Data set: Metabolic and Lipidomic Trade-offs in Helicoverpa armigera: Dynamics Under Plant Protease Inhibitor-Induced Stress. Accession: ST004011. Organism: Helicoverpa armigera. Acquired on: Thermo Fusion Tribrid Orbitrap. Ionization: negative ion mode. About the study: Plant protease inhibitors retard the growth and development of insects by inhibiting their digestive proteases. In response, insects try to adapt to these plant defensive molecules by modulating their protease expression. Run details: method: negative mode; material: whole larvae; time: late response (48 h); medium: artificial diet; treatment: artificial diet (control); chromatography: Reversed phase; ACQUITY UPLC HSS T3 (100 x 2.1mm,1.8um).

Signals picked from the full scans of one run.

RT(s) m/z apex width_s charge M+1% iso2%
791 1162.5175 1.6e4 47 1 54 -
791 657.5788 1.5e4 11 - - -
791 686.5866 1.2e4 13 - - -
791 739.6092 9.2e3 7 - - -
792 915.6420 5.5e4 18 1 55 -
792 859.6538 1.8e4 18 - - -
792 1051.6167 1.6e4 15 1 61 -
794 826.6334 4.1e4 13 1 46 -
794 914.6095 3.2e4 18 1 50 -
794 656.5753 1.9e4 9 - - -
794 984.6325 1.6e4 16 - - -
794 894.6200 1.1e4 11 - - -
796 817.6444 6.8e4 20 1 49 -
796 909.7404 3.3e4 15 1 52 -
796 768.6725 2.2e4 15 1 47 -
796 982.5960 1.7e4 22 - - -
796 765.6248 1.0e4 9 - - -
798 897.6958 3.2e4 13 1 57 -
798 1047.7171 2.2e4 13 1 84 -
798 688.6016 1.1e4 7 - - -
798 310.1739 1.1e4 104 - - -
798 1015.6469 1.0e4 15 - - -
798 887.7337 1.0e4 9 - - -
798 953.7439 9.4e3 15 - - -
800 961.7709 8.4e4 15 1 59 -
800 950.7302 5.8e4 16 1 69 -
800 712.6473 5.1e4 20 1 42 -
800 907.7246 4.8e4 13 1 53 -
800 658.5915 4.4e4 13 1 40 -
800 698.6314 3.7e4 24 1 47 -
800 738.6620 3.2e4 13 1 40 -
800 742.6574 3.2e4 13 1 44 -
800 700.6021 2.4e4 18 - - -
800 980.7704 1.3e4 27 1 73 -
800 977.7481 1.2e4 12 - - -
800 722.6307 1.0e4 11 - - -
802 949.7270 4.5e4 15 - - -
802 726.8773 9.7e3 46 - - -
802 778.6185 9.6e3 11 - - -
802 1073.7320 9.2e3 14 - - -
803 897.6316 3.7e4 18 1 50 -
803 659.5390 2.5e4 12 - - -
803 680.6199 2.2e4 12 1 67 -
803 236.1053 1.9e4 137 - - -
803 965.6187 1.8e4 16 1 58 -
803 659.0643 9.9e3 73 - - -
803 1101.5929 9.0e3 14 - - -
805 917.6576 3.3e4 21 - - -
805 985.6452 2.0e4 16 1 55 -
805 446.9057 1.7e4 82 - - -
805 473.2829 1.4e4 93 - - -
805 1033.6054 1.0e4 20 - - -
805 1053.6326 1.0e4 18 - - -
807 783.6299 7.1e4 12 1 51 -
807 455.1017 5.3e4 101 - - -
807 739.6403 2.4e4 12 - - -
807 265.1479 1.5e4 88 - - -
807 910.6150 9.8e3 23 - - -
807 920.8038 9.1e3 27 - - -
809 782.6883 2.6e4 11 1 46 -
809 514.8931 1.6e4 77 - - -
809 650.8688 1.4e4 46 - - -
809 507.8757 1.2e4 70 - - -
809 872.6391 1.2e4 20 - - -
809 899.7117 9.1e3 9 - - -
811 782.8312 7.0e4 50 - - -
811 860.8473 5.6e4 46 1 16 -
811 842.6281 3.2e4 38 1 49 -
811 682.6358 2.0e4 12 1 59 -
811 579.8723 1.9e4 70 - - -
811 918.6616 1.9e4 20 - - -
811 359.0982 1.6e4 114 - - -
811 908.7769 1.4e4 32 - - -
811 582.8811 1.4e4 66 - - -
811 310.9308 1.3e4 99 - - -
811 810.6385 1.3e4 14 - - -
811 740.8467 1.2e4 73 - - -
811 741.8638 1.2e4 34 - - -
812 819.6600 5.5e4 20 1 62 15
812 850.8184 4.7e4 51 1 18 31
812 756.6726 3.7e4 11 1 46 -
812 716.8403 3.5e4 61 - - -
812 774.7993 2.1e4 39 - - -
812 491.3593 2.0e4 99 - - -
812 996.8223 1.5e4 34 - - -
812 752.6775 1.4e4 11 - - -
814 694.6357 4.3e4 12 1 53 -
814 724.6465 2.2e4 14 1 46 -
814 726.6625 1.9e4 16 - - -
814 400.9091 1.9e4 85 - - -
814 873.6697 1.3e4 18 - - -
814 696.7832 1.3e4 39 - - -
814 828.6491 1.3e4 11 - - -
814 767.6406 1.2e4 12 - - -
814 976.7650 9.8e3 38 - - -
816 523.5095 4.4e4 12 1 39 -
816 937.7677 3.5e4 34 1 61 -
816 785.6460 3.5e4 11 1 41 -
816 536.8841 2.8e4 75 - - -
816 523.0891 2.4e4 89 - - -
816 522.9144 1.9e4 72 - - -
816 378.9181 1.8e4 95 - - -
816 388.1176 1.8e4 95 - - -
816 591.0766 1.3e4 82 - - -
816 694.7863 1.3e4 36 - - -
816 764.7707 1.0e4 29 - - -
818 704.8150 4.8e4 55 1 12 60
818 925.7278 4.0e4 18 1 57 27
818 952.7466 3.4e4 18 1 53 18
818 772.8023 3.2e4 46 - - -
818 537.9002 3.0e4 70 - - -
818 605.8877 2.5e4 64 - - -
818 784.8282 2.3e4 38 - - -
818 590.9021 1.7e4 68 - - -
818 595.8589 1.5e4 66 - - -
818 325.1841 1.4e4 92 - - -
818 842.7866 1.4e4 34 - - -
818 439.8881 1.3e4 92 - - -
818 496.9489 1.1e4 68 - - -
818 1064.8092 9.4e3 32 - - -
818 269.1394 9.2e3 135 - - -
820 792.8600 8.8e4 48 1 14 -
820 963.7860 3.6e4 16 1 61 -
820 928.8347 3.0e4 38 1 19 -
820 468.8965 2.8e4 83 - - -
820 978.7617 2.2e4 16 1 53 -
820 673.8754 1.6e4 44 - - -
820 662.8303 1.2e4 36 - - -
820 268.9830 1.1e4 142 - - -
820 762.7737 9.9e3 39 - - -
820 808.8338 9.7e3 29 - - -
821 512.8780 7.6e4 68 - - -
821 568.8400 6.5e4 63 1 10 -
821 636.8275 5.6e4 60 - - -
821 377.2727 4.5e4 104 1 27 -
821 918.8061 2.8e4 34 - - -
821 604.8717 2.6e4 68 - - -
821 527.8713 2.2e4 60 - - -
821 840.7895 2.1e4 44 - - -
821 377.0855 2.0e4 77 - - -
821 986.7934 1.9e4 46 - - -
821 526.8553 1.9e4 60 - - -
821 672.8593 1.7e4 68 - - -
821 626.7986 1.6e4 55 - - -
821 783.8346 1.5e4 27 - - -
821 560.8081 1.4e4 64 - - -
821 730.8177 1.1e4 46 - - -
821 663.8466 1.1e4 44 - - -
821 1054.7805 9.9e3 42 - - -
821 910.7743 9.9e3 37 - - -
821 428.9614 9.8e3 75 - - -
823 831.6599 7.5e4 21 1 48 -
823 928.6259 6.9e4 21 1 53 17
823 580.8653 5.8e4 68 - - -
823 341.1088 3.9e4 130 - - -
823 696.6516 3.9e4 12 1 39 -
823 818.6284 3.9e4 21 1 59 -
823 638.8243 3.4e4 63 - - -
823 738.6618 2.7e4 10 1 41 -
823 1064.6005 2.2e4 21 - - -
823 740.6781 2.1e4 14 1 62 -
823 899.6473 2.1e4 23 1 54 -
823 558.8111 1.6e4 66 - - -
823 594.8428 1.6e4 47 - - -
823 770.6884 1.5e4 9 - - -
823 766.6931 1.5e4 12 1 49 -
823 686.6223 1.3e4 7 - - -
823 886.6159 1.1e4 17 - - -
825 708.6513 1.8e4 14 1 42 -
825 405.2029 1.3e4 73 - - -
825 967.6342 1.2e4 16 1 39 -
825 764.6118 9.4e3 7 - - -
827 379.2684 2.9e4 101 - - -
827 1132.5877 1.9e4 21 1 53 -
827 850.6104 9.7e3 26 - - -
828 1065.6038 1.5e4 19 - - -
830 996.6131 3.2e4 21 1 56 -
830 755.6771 1.5e4 10 - - -
830 235.9260 9.0e3 77 - - -
832 918.5973 1.0e4 17 1 66 -
833 784.7040 1.3e4 12 1 51 -
833 424.8333 1.1e4 66 - - -
833 1130.6649 1.0e4 14 1 49 -
835 912.6311 2.0e4 25 - - -
835 710.6678 1.4e4 9 1 47 -
835 752.6776 9.7e3 12 - - -
837 628.7956 1.4e4 52 - - -
837 387.1509 9.9e3 110 - - -
839 844.6435 6.8e4 27 - - -
839 391.8965 1.7e4 60 - - -
839 722.6669 1.6e4 13 1 53 -
839 253.1444 1.5e4 110 - - -
840 901.6628 1.6e4 22 1 65 -
842 886.6541 7.3e4 25 1 56 18
842 833.6754 5.7e4 20 1 41 19
842 954.6414 2.0e4 25 1 54 -
842 1022.6288 1.2e4 22 1 56 -
844 341.1455 1.6e4 111 - - -
845 724.6828 1.3e4 13 1 60 -
845 462.9587 1.1e4 23 - - -
845 292.9866 8.9e3 82 - - -
847 429.1503 1.4e4 89 - - -
848 768.7088 1.2e4 15 1 53 -
848 1080.6497 9.8e3 12 1 73 -
850 308.9160 6.8e4 77 - - -
850 469.9127 4.1e4 68 - - -
850 401.9253 3.6e4 73 - - -
850 443.8972 1.9e4 68 - - -
850 312.9728 1.2e4 148 - - -
850 286.8614 9.9e3 57 - - -
852 432.8650 6.4e4 64 - - -
852 364.8775 4.7e4 66 - - -
852 502.8494 4.4e4 62 - - -
852 570.8368 4.0e4 66 1 10 17
852 1132.6805 2.9e4 12 1 58 -
852 783.7083 2.0e4 12 1 76 -
852 422.8363 1.4e4 53 - - -
852 360.9740 1.1e4 44 - - -
852 736.6824 9.0e3 12 - - -
853 444.8908 8.3e4 68 - - -
853 500.8525 6.7e4 66 - - -
853 434.8620 4.1e4 59 - - -
853 240.9286 3.5e4 81 - - -
853 459.8840 2.0e4 64 - - -
853 228.9028 1.9e4 53 - - -
853 409.3110 1.8e4 90 - - -
853 299.9189 1.7e4 99 - - -
853 265.9506 1.7e4 75 - - -
853 492.8206 1.6e4 57 - - -
853 261.1343 1.3e4 176 - - -
853 497.1380 1.1e4 83 - - -
855 296.8901 5.1e4 60 - - -
855 361.1631 4.3e4 103 - - -
855 298.8872 3.5e4 55 - - -
855 366.8745 3.3e4 60 - - -
855 490.8237 1.6e4 55 - - -
855 435.8937 1.6e4 72 - - -
855 458.8678 1.5e4 66 - - -
855 311.1686 1.4e4 99 - - -
855 354.8487 1.2e4 27 - - -
855 410.9567 1.0e4 79 - - -
855 288.8585 1.0e4 55 - - -
857 338.1972 5.3e4 128 - - -
857 333.9379 3.2e4 86 - - -
857 367.9062 2.5e4 93 - - -
857 323.9090 1.4e4 68 - - -
857 230.8998 1.3e4 72 - - -
857 342.9690 9.3e3 72 - - -
859 750.6980 1.1e4 7 - - -
864 257.0517 3.6e4 53 - - -
864 891.7112 1.1e4 13 1 73 -
864 265.1478 1.1e4 15 - - -
865 1134.6957 2.0e4 12 1 67 23
865 339.2002 1.6e4 103 - - -
865 1108.6798 1.3e4 12 1 73 -
865 752.7137 1.0e4 10 - - -
866 367.0515 1.1e4 74 - - -
868 811.7394 1.7e4 11 1 52 16
868 394.9710 1.1e4 58 - - -
868 874.7862 9.2e3 8 - - -
870 371.9007 1.4e4 46 - - -
870 636.8273 1.4e4 10 - - -
870 385.9385 4.3e4 83 1 39 -
870 332.9217 1.4e4 90 - - -
870 362.1665 9.5e3 99 - - -
871 530.9460 9.6e3 78 - - -
877 920.7453 1.4e4 12 - - -
879 919.7421 2.0e4 12 - - -
886 374.9061 2.0e4 6 - - -
886 442.8936 1.7e4 5 - - -
886 303.0571 1.7e4 76 - - -
886 308.9158 1.2e4 6 - - -
886 306.9188 4.5e4 8 - - -
886 240.9285 9.0e3 5 - - -
891 948.7765 2.4e4 14 - - -
893 493.3355 9.1e3 4 - - -
895 949.7798 9.1e3 10 - - -
896 947.7730 3.6e4 14 - - -
899 961.7890 1.5e4 11 1 83 -
901 888.6692 2.0e4 7 - - -
902 455.1014 1.1e4 9 - - -
904 975.8055 5.6e4 11 1 68 24
906 989.8216 1.6e4 15 - - -
915 990.8250 1.3e4 14 - - -
918 1004.8409 2.2e4 8 - - -
921 1003.8374 2.7e4 12 - - -
921 1017.8530 1.0e4 15 1 93 30
932 345.1044 3.4e4 40 - - -
932 367.0520 1.1e4 44 - - -
935 299.0988 4.7e4 56 1 10 -
935 914.6863 2.7e4 52 1 59 27
936 341.1459 1.6e4 51 - - -
936 312.9730 1.0e4 66 - - -
937 253.1447 1.8e4 98 - - -
939 982.6735 9.1e3 31 1 70 -
941 255.1604 1.1e4 122 - - -
942 338.1975 5.9e4 55 1 34 -
942 236.1055 1.6e4 78 - - -
942 387.1513 8.9e3 39 - - -
946 342.9695 1.2e4 125 - - -
950 394.9716 1.4e4 128 - - -
953 366.8751 5.5e4 118 - - -
953 361.1636 4.4e4 133 1 26 -
953 424.8339 2.6e4 94 - - -
953 323.9095 2.2e4 114 - - -
953 298.2471 1.6e4 99 - - -
955 364.8780 7.9e4 116 - - -
955 558.8120 4.8e4 105 - - -
955 391.8971 2.9e4 112 - - -
955 517.8433 1.9e4 103 - - -
955 356.8464 1.7e4 94 - - -
955 494.8184 1.5e4 102 - - -
955 449.8558 1.2e4 88 - - -
955 804.5776 9.4e3 56 - - -
957 492.8214 3.9e4 108 - - -
957 286.8618 1.8e4 87 - - -
959 296.8905 7.5e4 117 - - -
959 490.8245 4.6e4 104 - - -
959 228.9030 3.1e4 103 - - -
960 230.9001 1.9e4 114 - - -
960 461.8817 1.2e4 109 - - -
960 587.8278 1.1e4 100 - - -
960 519.8403 1.0e4 59 - - -
962 550.7803 1.9e4 89 - - -
962 268.9832 1.1e4 67 - - -
964 298.8876 5.0e4 120 - - -
964 686.7555 2.1e4 100 - - -
964 504.8471 2.0e4 113 - - -
964 410.9574 1.7e4 126 - - -
964 548.7834 1.2e4 93 - - -
964 834.7564 1.1e4 54 - - -
964 381.8683 9.1e3 57 - - -
966 626.7997 5.3e4 109 - - -
966 560.8090 4.9e4 105 - - -
966 762.7750 4.3e4 107 - - -
966 832.7596 3.4e4 104 - - -
966 630.7934 1.7e4 109 - - -
966 966.7376 1.7e4 104 - - -
966 354.8492 1.6e4 107 - - -
966 822.7308 1.6e4 93 - - -
966 436.8597 1.6e4 112 - - -
966 820.7336 1.3e4 82 - - -
966 473.2831 1.2e4 69 - - -
966 311.2021 1.2e4 105 - - -
966 890.7183 1.2e4 89 - - -
966 480.7955 1.1e4 67 - - -
966 393.8941 1.1e4 79 - - -
966 723.8039 1.0e4 64 - - -
966 958.7053 9.9e3 39 - - -
966 831.5965 9.6e3 55 - - -
967 527.8722 4.5e4 114 - - -
967 422.8370 2.7e4 101 - - -
967 754.7429 2.0e4 72 - - -
969 379.2690 3.0e4 99 - - -
969 1141.9794 2.3e4 16 1 73 38
969 326.9842 1.3e4 145 - - -
969 802.5618 9.3e3 101 - - -
969 426.8308 9.1e3 56 - - -
971 618.7679 2.2e4 97 - - -
971 491.3602 2.0e4 112 - - -
971 776.7976 1.2e4 104 - - -
971 888.7212 1.0e4 46 - - -
973 581.5272 3.8e4 109 - - -
973 830.7626 3.5e4 107 - - -
973 562.8058 1.7e4 84 - - -
973 530.9470 1.6e4 124 - - -
973 688.7528 1.1e4 88 - - -
973 310.1742 9.8e3 53 - - -
973 1113.7408 9.7e3 16 - - -
975 898.7501 2.6e4 106 1 24 105
975 409.3116 2.1e4 114 1 34 -
975 288.8589 1.9e4 88 - - -
975 378.2770 1.0e4 107 - - -
975 292.9871 9.9e3 105 - - -
975 300.8846 9.1e3 49 - - -
976 968.7344 1.8e4 106 - - -
976 698.7811 1.7e4 97 - - -
976 360.9746 1.5e4 121 - - -
976 430.9255 1.4e4 112 - - -
976 328.1688 1.2e4 76 - - -
978 774.8008 7.6e4 111 - - -
978 628.7967 5.8e4 107 - - -
978 265.1483 2.0e4 112 - - -
978 637.5903 1.9e4 105 1 62 -
978 707.8166 1.3e4 106 - - -
978 1102.7122 1.0e4 59 - - -
978 813.8104 9.9e3 9 - - -
980 377.2732 5.6e4 130 - - -
980 640.8221 1.8e4 111 - - -
980 582.5306 1.5e4 105 - - -
980 503.8539 9.5e3 57 - - -
982 429.1511 1.9e4 124 - - -
982 597.8567 1.5e4 106 - - -
982 826.5615 1.0e4 71 - - -
982 433.8689 9.3e3 63 - - -
982 870.7688 9.2e3 21 - - -
982 821.3060 9.1e3 9 - - -
984 694.7874 5.3e4 104 - - -
984 1170.0105 2.6e4 13 1 68 -
984 311.1690 2.0e4 126 - - -
